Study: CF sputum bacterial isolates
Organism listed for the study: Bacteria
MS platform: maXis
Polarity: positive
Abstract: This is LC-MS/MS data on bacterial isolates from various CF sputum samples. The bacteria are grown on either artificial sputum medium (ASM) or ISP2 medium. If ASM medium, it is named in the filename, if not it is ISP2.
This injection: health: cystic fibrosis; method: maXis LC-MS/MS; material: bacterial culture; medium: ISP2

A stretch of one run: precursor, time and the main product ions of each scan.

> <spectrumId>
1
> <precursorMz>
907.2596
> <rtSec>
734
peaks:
215.0070|26,
221.0471|32,
239.0540|39,
295.0509|39,
299.0096|41,
355.0175|100,
356.0111|47,
357.0096|30,
358.9651|30,
369.0733|33,
404.9292|37,
429.0199|90,
430.0203|46,
431.0211|47
//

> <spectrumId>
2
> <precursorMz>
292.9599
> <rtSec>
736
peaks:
90.9706|100,
109.0947|56,
114.0798|59,
158.9541|83,
193.0775|53,
201.1074|50,
205.8098|49,
226.9451|57,
233.1040|49,
244.1241|50,
254.2935|47,
290.2039|48,
291.1176|52,
291.1466|72
//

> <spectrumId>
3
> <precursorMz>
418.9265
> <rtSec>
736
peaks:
121.1128|63,
129.9774|44,
145.9438|68,
150.0219|56,
161.1279|44,
198.9548|41,
221.0526|45,
241.1088|57,
242.9257|52,
245.1074|47,
263.8489|51,
321.1456|100,
416.4277|50,
417.2564|68
//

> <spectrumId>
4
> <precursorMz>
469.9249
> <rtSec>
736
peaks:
116.0476|33,
123.1114|30,
129.9808|100,
158.9642|26,
166.0852|39,
172.1134|28,
173.1117|28,
209.0765|28,
264.9650|30,
282.8354|25,
298.0653|28,
340.3784|29,
352.1621|28,
429.0222|25
//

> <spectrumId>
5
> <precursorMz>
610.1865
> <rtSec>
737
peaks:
149.0377|31,
221.0812|57,
239.0918|39,
268.9847|33,
285.0106|68,
299.0546|54,
311.2951|30,
326.9670|43,
355.0690|100,
356.0685|62,
357.0622|34,
358.0673|35,
415.0337|26,
419.9842|24
//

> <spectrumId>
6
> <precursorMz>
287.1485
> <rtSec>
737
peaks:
117.0679|27,
126.9041|25,
132.0384|25,
146.0543|59,
173.1039|24,
174.0237|24,
175.0565|100,
186.0484|61,
187.0544|37,
188.0719|35,
230.1305|26,
259.1036|27,
272.1374|25,
285.3270|25
//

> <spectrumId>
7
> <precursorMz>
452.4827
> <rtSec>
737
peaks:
155.9971|20,
156.1328|19,
169.1479|15,
181.0085|20,
213.9404|20,
214.9660|16,
253.1969|21,
284.2895|24,
314.9219|17,
341.2672|18,
351.2144|19,
389.3050|16,
438.1527|15,
452.4813|100
//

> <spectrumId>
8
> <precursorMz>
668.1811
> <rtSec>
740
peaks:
193.1258|34,
221.0832|41,
221.1710|31,
226.9461|33,
252.1660|31,
299.0513|32,
341.0135|60,
343.0190|31,
359.0242|100,
360.0219|29,
430.0887|43,
461.2630|31,
665.5350|56,
666.6356|32
//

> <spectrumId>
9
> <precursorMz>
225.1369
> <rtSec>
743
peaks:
113.0580|23,
116.9669|20,
142.9644|23,
169.0627|22,
183.0888|26,
185.1058|23,
196.1008|26,
197.1044|36,
198.1094|28,
208.1101|20,
209.1111|51,
210.1130|100,
211.1320|23,
225.1338|38
//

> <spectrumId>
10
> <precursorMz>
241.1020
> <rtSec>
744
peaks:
98.9551|39,
116.0560|39,
168.0548|44,
169.0751|39,
172.1025|44,
183.0944|54,
185.1025|50,
186.1000|51,
194.1874|43,
223.1189|74,
224.1282|73,
225.1299|43,
226.1197|45,
239.1551|100
//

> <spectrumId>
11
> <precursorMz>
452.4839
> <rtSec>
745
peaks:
116.0495|10,
152.0929|10,
161.0974|11,
164.0706|11,
182.1477|10,
206.1921|11,
283.2534|10,
284.2997|14,
318.9877|12,
349.1777|11,
363.1973|12,
368.1813|14,
377.0410|11,
452.4801|100
//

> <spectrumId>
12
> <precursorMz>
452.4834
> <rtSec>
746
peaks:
145.9579|13,
158.9579|13,
187.0239|11,
188.0538|11,
249.9210|9,
282.9654|12,
315.1472|11,
341.3033|10,
342.2853|14,
371.1763|10,
413.2661|11,
450.2108|10,
450.2699|10,
452.4776|100
//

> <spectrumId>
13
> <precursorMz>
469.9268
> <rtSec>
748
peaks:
95.0981|32,
109.0923|31,
116.0443|85,
128.1394|31,
129.9829|100,
134.9944|36,
172.1134|65,
186.0752|35,
197.9647|46,
284.0202|38,
288.1222|34,
361.1860|39,
395.8315|38,
467.4306|35
//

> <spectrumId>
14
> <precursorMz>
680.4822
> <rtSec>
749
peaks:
147.0598|17,
221.0809|30,
225.0393|31,
239.0909|34,
299.0596|36,
341.0164|33,
342.0135|23,
355.0688|80,
356.0681|17,
359.0266|81,
429.0871|100,
430.0887|17,
551.3309|18,
607.3909|19
//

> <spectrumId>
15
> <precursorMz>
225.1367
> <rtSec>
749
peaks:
99.9654|30,
130.0570|30,
168.0676|37,
169.0764|32,
170.0774|49,
181.0891|34,
183.0935|64,
184.0911|84,
195.1039|34,
197.1223|40,
209.1145|100,
210.1100|71,
211.1127|38,
212.1286|54
//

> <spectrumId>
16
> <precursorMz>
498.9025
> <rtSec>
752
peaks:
158.9583|42,
175.1015|21,
178.0174|23,
226.9477|100,
227.1639|31,
243.9280|24,
256.9748|21,
282.9489|20,
324.2541|21,
365.1945|20,
396.7721|22,
452.3667|20,
495.8398|25,
497.3162|24
//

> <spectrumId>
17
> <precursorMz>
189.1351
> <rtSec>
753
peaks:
91.0487|21,
113.1470|21,
116.0543|20,
118.0562|20,
146.0911|42,
157.0846|32,
159.0885|66,
160.1051|33,
161.0970|22,
171.0885|58,
172.1069|20,
173.1012|51,
174.1101|100,
189.1361|61
//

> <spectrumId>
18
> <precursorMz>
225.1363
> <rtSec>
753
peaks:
68.9786|31,
98.9555|30,
133.0558|30,
164.1375|33,
169.0836|29,
170.0970|34,
184.0977|28,
194.1050|28,
204.0302|32,
209.1064|32,
210.0102|30,
210.1116|100,
211.1119|40,
212.1275|50
//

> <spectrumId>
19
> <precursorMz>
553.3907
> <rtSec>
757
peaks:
87.0733|15,
124.8857|15,
137.1296|13,
157.1145|14,
177.0999|15,
240.0127|13,
259.1285|13,
281.2176|13,
313.1788|100,
314.1822|45,
357.0623|13,
550.6206|47,
550.9398|13,
551.6278|15
//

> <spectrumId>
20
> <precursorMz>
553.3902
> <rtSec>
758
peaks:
107.9729|14,
129.9797|29,
156.9785|16,
221.0901|15,
241.0398|15,
264.1968|14,
269.0079|15,
313.1769|100,
314.1814|36,
352.8030|14,
359.0072|15,
550.6285|31,
551.6301|25,
553.3870|25
//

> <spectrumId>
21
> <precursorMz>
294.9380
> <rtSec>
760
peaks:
121.9590|20,
129.9792|29,
137.1154|29,
156.9826|32,
158.9567|100,
164.0192|23,
175.0904|25,
209.8992|25,
221.0724|34,
224.9765|27,
252.1333|17,
252.2312|23,
275.1447|18,
293.1948|25
//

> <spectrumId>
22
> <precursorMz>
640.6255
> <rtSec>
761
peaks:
130.0881|26,
133.0793|58,
140.0855|26,
150.1309|31,
159.1257|24,
226.9564|24,
283.2637|45,
284.2681|28,
311.3436|26,
312.3262|42,
355.0638|33,
426.2515|34,
523.4673|27,
640.6164|100
//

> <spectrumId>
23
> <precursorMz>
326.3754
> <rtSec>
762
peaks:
82.8915|23,
107.9596|22,
155.0784|29,
221.1434|25,
225.0810|24,
230.1507|24,
257.2101|25,
268.2547|20,
269.9192|24,
286.1498|21,
304.0082|21,
310.2984|20,
318.9940|28,
326.3750|100
//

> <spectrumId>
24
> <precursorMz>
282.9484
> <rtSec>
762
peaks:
109.0985|61,
116.1007|76,
129.9815|57,
152.9845|100,
154.0371|73,
157.9783|59,
161.2106|61,
217.0822|57,
228.1690|55,
236.8940|75,
240.2714|69,
240.8731|55,
265.1194|69,
281.1963|88
//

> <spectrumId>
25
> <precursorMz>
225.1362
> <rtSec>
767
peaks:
130.0682|36,
134.0603|44,
181.0725|39,
182.0809|35,
194.0907|61,
195.0902|37,
196.1068|59,
209.1052|88,
210.0010|37,
210.1133|98,
211.1085|59,
211.1184|35,
212.1275|100,
225.1324|41
//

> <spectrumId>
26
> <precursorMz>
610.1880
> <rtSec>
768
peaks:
149.0382|35,
156.9805|32,
221.0813|38,
240.0955|33,
285.0050|42,
300.0681|21,
311.2935|41,
355.0678|100,
356.0757|27,
357.0632|21,
380.7483|22,
415.0304|34,
419.9983|27,
460.2216|20
//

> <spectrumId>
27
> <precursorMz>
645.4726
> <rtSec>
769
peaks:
137.1255|49,
145.1183|47,
184.2136|47,
215.1442|46,
234.8938|59,
272.1020|50,
304.9681|46,
345.1747|46,
377.2160|54,
381.2026|46,
431.7634|68,
439.1784|46,
577.4749|100,
578.4872|53
//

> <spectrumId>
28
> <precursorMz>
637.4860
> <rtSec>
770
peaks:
145.1160|19,
151.1429|20,
177.1113|19,
186.1145|24,
198.9692|22,
263.1918|33,
289.1750|20,
301.9150|19,
311.3035|20,
313.1799|100,
314.1803|30,
397.2768|64,
398.2789|27,
637.4833|83
//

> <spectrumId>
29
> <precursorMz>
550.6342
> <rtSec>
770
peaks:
133.0833|30,
172.1136|26,
266.9968|30,
276.9314|26,
281.2957|25,
291.8914|25,
294.0674|32,
299.3003|24,
313.1797|94,
314.1874|24,
391.2081|26,
489.4121|27,
548.6147|38,
550.6276|100
//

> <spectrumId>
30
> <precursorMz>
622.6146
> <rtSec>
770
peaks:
103.0687|39,
133.0800|87,
145.9489|42,
186.0980|45,
189.1451|41,
230.1310|43,
303.1781|45,
338.3378|69,
464.2469|40,
498.3122|55,
546.2918|41,
553.3969|78,
620.5230|44,
622.6158|100
//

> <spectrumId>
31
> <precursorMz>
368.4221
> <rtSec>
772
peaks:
109.0575|20,
123.9364|24,
140.1358|28,
159.9635|28,
160.8026|28,
226.2420|27,
247.1367|30,
324.3052|19,
324.3339|21,
337.9863|27,
340.1588|21,
354.1930|19,
366.2191|23,
368.4221|100
//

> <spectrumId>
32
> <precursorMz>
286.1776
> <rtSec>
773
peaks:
110.0966|25,
155.0667|36,
174.0712|28,
175.0585|58,
176.0587|30,
186.0499|100,
189.0732|26,
201.0712|40,
202.0792|51,
225.1387|33,
256.1338|33,
267.2369|31,
273.1130|25,
273.1397|32
//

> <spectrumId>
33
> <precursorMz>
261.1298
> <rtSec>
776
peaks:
57.0465|39,
97.1158|31,
104.0652|31,
144.0757|42,
146.0912|33,
170.0764|33,
175.0587|100,
176.0623|35,
183.0873|33,
204.0734|36,
235.1248|33,
246.1265|57,
248.1285|79,
259.1200|38
//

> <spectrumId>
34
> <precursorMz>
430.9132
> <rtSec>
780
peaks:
97.0544|52,
133.0851|48,
156.9855|50,
158.9560|100,
194.9590|61,
214.0944|62,
218.0748|53,
219.1338|54,
251.1115|52,
311.2912|81,
314.2899|49,
353.1929|51,
383.2243|60,
414.1204|48
//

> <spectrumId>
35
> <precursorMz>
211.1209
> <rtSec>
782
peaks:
131.0705|28,
137.9650|26,
142.0566|29,
154.0478|34,
156.0738|43,
157.0846|24,
167.0657|25,
172.1049|28,
183.0855|25,
187.8709|25,
194.0929|42,
195.0869|83,
196.0960|100,
198.1044|29
//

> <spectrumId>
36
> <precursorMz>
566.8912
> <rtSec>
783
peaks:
113.1124|30,
123.0667|28,
133.0802|57,
134.9920|27,
156.9797|28,
158.9582|48,
226.9461|100,
227.9467|26,
243.9398|26,
299.9770|34,
312.1552|26,
371.1680|31,
444.9697|34,
565.0757|30
//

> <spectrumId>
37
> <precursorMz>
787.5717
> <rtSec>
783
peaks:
173.0728|100,
226.9424|60,
237.1453|34,
290.6944|36,
347.8839|29,
362.9159|29,
369.0437|29,
515.9432|36,
623.3475|39,
624.2518|34,
637.4779|93,
638.4865|57,
769.6893|39,
785.6136|29
//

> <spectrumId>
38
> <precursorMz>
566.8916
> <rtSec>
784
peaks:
44.9785|19,
109.0946|13,
158.9589|27,
226.9450|100,
282.1757|17,
283.2529|16,
284.2890|14,
293.9021|17,
312.3382|16,
323.6626|17,
339.3173|17,
405.3002|16,
485.8246|17,
551.5654|13
//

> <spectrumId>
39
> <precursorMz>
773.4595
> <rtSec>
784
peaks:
226.9430|48,
228.1481|34,
285.8673|35,
294.9279|47,
301.0601|28,
346.2644|39,
397.2715|46,
398.2656|29,
421.3166|31,
430.9085|100,
449.7924|28,
513.7224|36,
637.4801|73,
638.4847|39
//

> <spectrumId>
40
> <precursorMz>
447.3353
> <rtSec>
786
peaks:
109.0932|49,
124.1167|25,
156.9825|22,
173.0696|22,
186.1074|63,
226.9471|49,
233.1583|26,
261.1537|23,
299.2542|37,
301.1108|100,
369.3333|55,
369.3733|23,
388.1943|22,
444.8029|31
//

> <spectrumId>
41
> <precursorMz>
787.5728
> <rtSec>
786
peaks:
102.0568|21,
103.0784|23,
170.0882|28,
171.1199|23,
173.0729|100,
226.9810|20,
260.8098|21,
299.2648|21,
313.1777|31,
362.9395|21,
365.0918|21,
365.1298|21,
399.2794|21,
637.4728|86
//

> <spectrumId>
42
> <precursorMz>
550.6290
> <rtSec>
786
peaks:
103.0663|30,
117.9542|24,
123.1134|26,
133.0785|31,
145.9556|26,
176.0980|24,
244.1331|26,
272.9716|27,
361.1905|24,
386.1195|25,
389.9720|25,
407.2299|32,
548.2633|25,
550.6222|100
//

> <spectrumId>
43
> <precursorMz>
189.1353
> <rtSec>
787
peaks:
128.9566|34,
130.0661|36,
131.0733|34,
133.0694|36,
146.0185|34,
146.0882|36,
148.0886|36,
160.0871|67,
161.1033|36,
171.0891|34,
173.1031|100,
174.1123|79,
187.1306|44,
189.1363|68
//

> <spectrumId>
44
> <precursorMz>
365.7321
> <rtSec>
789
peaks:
135.0021|65,
141.1622|65,
146.0835|100,
185.9785|71,
186.8886|53,
203.0480|52,
227.8069|68,
229.0307|60,
238.1680|57,
248.9824|55,
253.0170|76,
258.0995|75,
291.2085|53,
344.1186|60
//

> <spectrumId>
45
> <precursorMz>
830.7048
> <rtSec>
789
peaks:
105.0496|28,
133.0741|25,
184.0692|100,
217.1053|26,
226.9458|29,
265.9607|30,
299.0663|30,
362.9180|26,
436.2484|29,
575.5172|34,
647.6751|26,
747.5036|26,
828.7048|25,
830.7037|36
//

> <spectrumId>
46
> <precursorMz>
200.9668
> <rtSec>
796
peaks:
46.0702|35,
68.0151|57,
96.9271|37,
101.9393|36,
117.0507|51,
118.9266|36,
119.0546|39,
149.9050|50,
167.9125|100,
173.0960|49,
174.1053|42,
178.9107|42,
183.0863|42,
186.9236|46
//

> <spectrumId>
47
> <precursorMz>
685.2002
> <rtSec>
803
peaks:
225.0404|40,
239.0883|39,
240.0916|37,
288.9242|38,
300.0646|48,
355.0665|61,
359.0213|65,
360.0223|38,
393.9944|46,
418.9977|37,
429.0882|100,
430.0890|63,
451.7413|41,
589.7795|42
//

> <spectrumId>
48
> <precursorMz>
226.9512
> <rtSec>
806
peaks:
120.8370|59,
134.0763|46,
154.0574|42,
168.9072|50,
177.9049|48,
179.0490|39,
180.0568|60,
182.0995|59,
183.0840|49,
196.1081|47,
201.9405|67,
203.9341|100,
207.0503|41,
210.9592|37
//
